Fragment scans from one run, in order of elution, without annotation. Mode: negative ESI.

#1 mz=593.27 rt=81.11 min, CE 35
strong (>30%): 241.10 315.13
medium (5-30%): 222.96 277.45 333.27 547.24 549.44 556.55
weak (<5%): 259.00 413.33 433.25 502.34 513.65 546.40 548.34 557.58 574.85

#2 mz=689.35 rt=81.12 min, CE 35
strong (>30%): 397.18 415.24 653.32
medium (5-30%): 235.04 287.22 580.93 670.67 671.60
weak (<5%): 255.35 303.08 427.36 447.19 527.06 540.06 642.74 645.35

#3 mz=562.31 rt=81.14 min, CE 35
strong (>30%): 502.37

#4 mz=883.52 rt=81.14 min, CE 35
strong (>30%): 329.29 330.31 465.34 466.36 628.48
medium (5-30%): 255.28 297.29 331.30 391.22 392.41 553.35 554.31 555.49 571.37 572.46 627.33 629.45 722.64

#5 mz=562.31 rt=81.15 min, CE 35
strong (>30%): 502.35 503.41

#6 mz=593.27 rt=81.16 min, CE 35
strong (>30%): 223.07 241.12 277.34 315.09
medium (5-30%): 333.12 548.14 557.55
weak (<5%): 259.19 285.09 339.30 413.18 416.39 452.44 459.95 538.68 554.41 575.08 584.40

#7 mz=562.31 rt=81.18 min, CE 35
strong (>30%): 502.35

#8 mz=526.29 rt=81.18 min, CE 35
strong (>30%): 329.32
medium (5-30%): 285.27
weak (<5%): 214.07 466.50

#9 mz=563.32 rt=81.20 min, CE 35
strong (>30%): 502.36 503.45

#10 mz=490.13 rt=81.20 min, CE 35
strong (>30%): 454.21
weak (<5%): 452.17

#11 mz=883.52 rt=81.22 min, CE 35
strong (>30%): 329.25 465.23 627.44
medium (5-30%): 255.34 391.22 553.38 571.52 721.39 832.50
weak (<5%): 327.51 645.37

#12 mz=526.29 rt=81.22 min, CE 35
strong (>30%): 329.29
medium (5-30%): 285.24
weak (<5%): 466.40

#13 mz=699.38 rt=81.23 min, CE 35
strong (>30%): 653.21
medium (5-30%): 397.28 625.05
weak (<5%): 557.45 607.77 639.56 662.95

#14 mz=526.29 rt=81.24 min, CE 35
strong (>30%): 329.32 330.32
medium (5-30%): 285.29
weak (<5%): 214.12 286.43

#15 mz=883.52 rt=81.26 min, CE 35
strong (>30%): 329.30 465.37 627.48
medium (5-30%): 255.31 391.30 553.31 571.47 645.41 721.40 832.63
weak (<5%): 409.35 554.55 822.61 833.69

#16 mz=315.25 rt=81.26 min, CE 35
strong (>30%): 297.25
medium (5-30%): 171.04 279.32 293.34 295.29
weak (<5%): 141.14 155.05 169.15 201.08 277.29 298.33

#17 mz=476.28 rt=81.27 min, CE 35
strong (>30%): 279.25

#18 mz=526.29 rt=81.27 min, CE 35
strong (>30%): 329.31
medium (5-30%): 285.31 330.33
weak (<5%): 286.41

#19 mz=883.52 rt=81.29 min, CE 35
strong (>30%): 329.36 465.34 627.37
medium (5-30%): 255.21 391.34 553.35 571.47 645.40 721.52 832.69
weak (<5%): 293.27 296.99 311.27

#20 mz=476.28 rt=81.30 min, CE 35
strong (>30%): 279.34
weak (<5%): 196.04

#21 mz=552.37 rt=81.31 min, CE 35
strong (>30%): 492.41
medium (5-30%): 502.33
weak (<5%): 221.74 456.32 516.08

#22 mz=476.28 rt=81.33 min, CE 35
strong (>30%): 279.26

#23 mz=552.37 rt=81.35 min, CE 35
strong (>30%): 492.44
medium (5-30%): 502.35
weak (<5%): 221.82

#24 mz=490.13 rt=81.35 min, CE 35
strong (>30%): 454.19
weak (<5%): 455.18

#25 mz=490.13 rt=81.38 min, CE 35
strong (>30%): 454.22
weak (<5%): 292.40

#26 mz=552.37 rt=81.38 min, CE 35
strong (>30%): 492.45
medium (5-30%): 502.38
weak (<5%): 456.40

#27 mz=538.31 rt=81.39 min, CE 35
strong (>30%): 478.32
medium (5-30%): 500.11 502.13
weak (<5%): 253.30

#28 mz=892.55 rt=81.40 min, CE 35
strong (>30%): 832.54
medium (5-30%): 761.63 833.55
weak (<5%): 846.72

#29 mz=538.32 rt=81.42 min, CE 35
strong (>30%): 478.32
medium (5-30%): 499.97 502.17

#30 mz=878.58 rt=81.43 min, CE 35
strong (>30%): 818.59
weak (<5%): 747.56 832.52

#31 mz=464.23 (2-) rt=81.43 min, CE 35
strong (>30%): 241.12 255.28 375.31 391.30 553.31 673.18 687.64 736.40 737.54 753.48
medium (5-30%): 191.08 426.14 428.14 445.81 447.28 575.43 754.47 777.50

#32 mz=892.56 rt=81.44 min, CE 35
strong (>30%): 832.59
medium (5-30%): 761.50 831.93 833.48

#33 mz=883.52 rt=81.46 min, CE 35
strong (>30%): 329.29 465.28 627.40
medium (5-30%): 255.24 330.39 391.40 466.23 553.35 571.41 628.28 721.49
weak (<5%): 297.09 554.40 572.44 645.34 722.59 833.69

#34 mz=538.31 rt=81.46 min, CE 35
strong (>30%): 478.33
medium (5-30%): 502.24
weak (<5%): 500.16 501.60

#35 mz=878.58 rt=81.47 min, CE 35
strong (>30%): 818.58
medium (5-30%): 747.52

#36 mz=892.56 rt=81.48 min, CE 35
strong (>30%): 832.53
medium (5-30%): 761.60 833.55
weak (<5%): 846.54

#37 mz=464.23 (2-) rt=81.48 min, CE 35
strong (>30%): 241.13 255.34 375.22 391.32 428.27 673.33 687.56 736.28 753.39
medium (5-30%): 267.27 295.23 297.21 447.34 553.39 575.47 737.32 754.35 777.60

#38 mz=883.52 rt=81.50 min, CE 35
strong (>30%): 329.25 465.29
medium (5-30%): 255.23 330.35 391.22 466.29 553.35 571.37 627.32 628.30 721.49
weak (<5%): 297.23 554.45 572.52 645.41 722.60

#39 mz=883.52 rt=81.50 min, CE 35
strong (>30%): 329.31 330.35 466.28 628.37
medium (5-30%): 255.22 331.27 391.31 392.39 465.27 467.37 553.44 554.35 571.42 572.41 627.33 629.43 722.52 723.41

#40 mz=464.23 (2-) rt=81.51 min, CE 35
strong (>30%): 255.22 375.22 553.39 673.30 736.50 753.37
medium (5-30%): 241.01 297.18 336.22 391.37 428.20 481.32 575.40 687.55 737.55 754.43 777.59 778.57

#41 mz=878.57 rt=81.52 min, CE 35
strong (>30%): 818.54
medium (5-30%): 747.62
weak (<5%): 832.63

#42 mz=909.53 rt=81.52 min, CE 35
strong (>30%): 329.37 465.38 627.50 850.15
medium (5-30%): 281.27 297.20 579.49 597.50 645.48 729.57 737.51 747.44 838.53 850.81 863.18 891.89
weak (<5%): 417.56 739.71

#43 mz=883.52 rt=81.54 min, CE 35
strong (>30%): 329.29 465.28 627.34
medium (5-30%): 255.27 330.39 391.28 466.30 553.32 571.35 628.48 721.43 722.59
weak (<5%): 297.15 554.45 572.48 645.42

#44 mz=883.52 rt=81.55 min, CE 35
strong (>30%): 329.29 330.27 465.31 466.29 628.44
medium (5-30%): 255.39 331.27 391.31 392.18 553.36 554.39 571.44 572.39 573.53 627.32 722.31 723.54 832.54

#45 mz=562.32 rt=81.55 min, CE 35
strong (>30%): 502.38
weak (<5%): 472.32

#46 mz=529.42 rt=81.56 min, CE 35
strong (>30%): 469.43
medium (5-30%): 424.40
weak (<5%): 479.39 494.22

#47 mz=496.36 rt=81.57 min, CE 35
strong (>30%): 458.14 460.23
medium (5-30%): 152.97 241.17 307.48 347.23 419.85 452.38 459.16 469.40 478.26
weak (<5%): 210.04 381.52 409.41 461.02 477.33 479.28 487.51

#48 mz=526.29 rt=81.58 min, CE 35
strong (>30%): 329.25
medium (5-30%): 285.38 466.45

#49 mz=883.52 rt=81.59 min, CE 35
strong (>30%): 329.31 330.30 628.33
medium (5-30%): 256.43 331.37 391.37 392.33 465.35 466.25 467.45 553.26 554.46 571.42 572.39 627.33 721.61 722.70 826.81

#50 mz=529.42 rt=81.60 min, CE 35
strong (>30%): 469.47
medium (5-30%): 424.39
weak (<5%): 479.24

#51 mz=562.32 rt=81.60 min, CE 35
strong (>30%): 502.46
medium (5-30%): 472.49
weak (<5%): 516.31 525.97

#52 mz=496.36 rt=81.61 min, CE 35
strong (>30%): 458.26 460.26
medium (5-30%): 269.64 307.28 341.24 410.32 416.35 438.33 450.09 452.36 459.04 466.43 478.97 487.27
weak (<5%): 409.41 411.30 480.58 482.43

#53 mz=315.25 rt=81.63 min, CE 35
strong (>30%): 297.28
medium (5-30%): 171.05 279.30 293.27 295.20
weak (<5%): 155.15 201.13 277.28 296.26

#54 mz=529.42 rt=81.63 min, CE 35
strong (>30%): 469.46
medium (5-30%): 424.44

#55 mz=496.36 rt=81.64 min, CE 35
strong (>30%): 458.21 459.28 460.22
medium (5-30%): 307.37 409.25 428.41 478.28
weak (<5%): 255.25 259.95 284.41 297.87 318.98 346.33 380.38 391.16 443.48 461.34 479.24

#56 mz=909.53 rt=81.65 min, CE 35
strong (>30%): 329.41 465.27 579.21 627.43 849.46 850.39
medium (5-30%): 281.33 328.70 417.36 519.34 597.50 645.46 726.78 729.66 747.74 758.52 838.28 851.03

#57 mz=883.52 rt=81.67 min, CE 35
strong (>30%): 329.25 465.34
medium (5-30%): 391.28 553.40 571.37 627.37 721.58 832.48
weak (<5%): 255.32 293.35 645.47 833.60

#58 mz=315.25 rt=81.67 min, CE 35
strong (>30%): 297.28
medium (5-30%): 171.14 279.21 295.27
weak (<5%): 155.04 277.16 293.37 298.30

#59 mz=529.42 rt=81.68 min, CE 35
strong (>30%): 469.50 470.43
medium (5-30%): 424.46
weak (<5%): 425.39 494.21

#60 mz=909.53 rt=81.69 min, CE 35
strong (>30%): 329.36 465.31 627.32 849.48 850.45
medium (5-30%): 281.28 417.30 463.29 523.26 597.50 625.39 645.52 744.54 747.49 751.63 837.27 840.73
weak (<5%): 729.56

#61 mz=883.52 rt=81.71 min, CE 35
strong (>30%): 329.36 465.35
medium (5-30%): 255.28 391.28 553.38 571.40 627.33 721.56 832.44
weak (<5%): 296.99 311.24 645.52 833.55

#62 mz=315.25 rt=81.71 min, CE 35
strong (>30%): 297.26
medium (5-30%): 171.11 279.28 295.35
weak (<5%): 155.13 199.12 293.26

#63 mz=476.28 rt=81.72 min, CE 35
strong (>30%): 279.24
weak (<5%): 440.23

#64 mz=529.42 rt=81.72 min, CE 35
strong (>30%): 469.47 470.46
medium (5-30%): 424.51 425.43
weak (<5%): 494.16

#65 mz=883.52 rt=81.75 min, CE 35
strong (>30%): 329.26 465.36
medium (5-30%): 255.36 391.21 553.37 571.45 627.35 721.57 832.68
weak (<5%): 293.29 297.21 315.10 645.37 833.73

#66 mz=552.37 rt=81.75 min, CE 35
strong (>30%): 492.44
weak (<5%): 456.24 502.37

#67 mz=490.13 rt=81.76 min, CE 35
strong (>30%): 454.19
weak (<5%): 291.25 292.35 455.21

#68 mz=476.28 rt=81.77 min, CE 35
strong (>30%): 279.25
weak (<5%): 196.04

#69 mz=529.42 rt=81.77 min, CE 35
strong (>30%): 469.48 470.48
medium (5-30%): 424.41 425.48

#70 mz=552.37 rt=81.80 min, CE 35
strong (>30%): 492.42
weak (<5%): 456.33 502.50 516.09

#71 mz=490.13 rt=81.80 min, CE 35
strong (>30%): 454.20
weak (<5%): 292.38 455.25

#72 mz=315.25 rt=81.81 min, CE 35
strong (>30%): 297.32 298.32
medium (5-30%): 199.14 279.28 280.39 295.33 296.35
weak (<5%): 155.24 171.08 183.16 200.14 293.31 294.35 311.38

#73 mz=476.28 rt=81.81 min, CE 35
strong (>30%): 279.31

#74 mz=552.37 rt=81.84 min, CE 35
strong (>30%): 492.52

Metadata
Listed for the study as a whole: food metagenome, blank sample
Instrument: LTQ-FT (Thermo Fisher Scientific)
Sample: food: Pork hum; organism: food metagenome
Title: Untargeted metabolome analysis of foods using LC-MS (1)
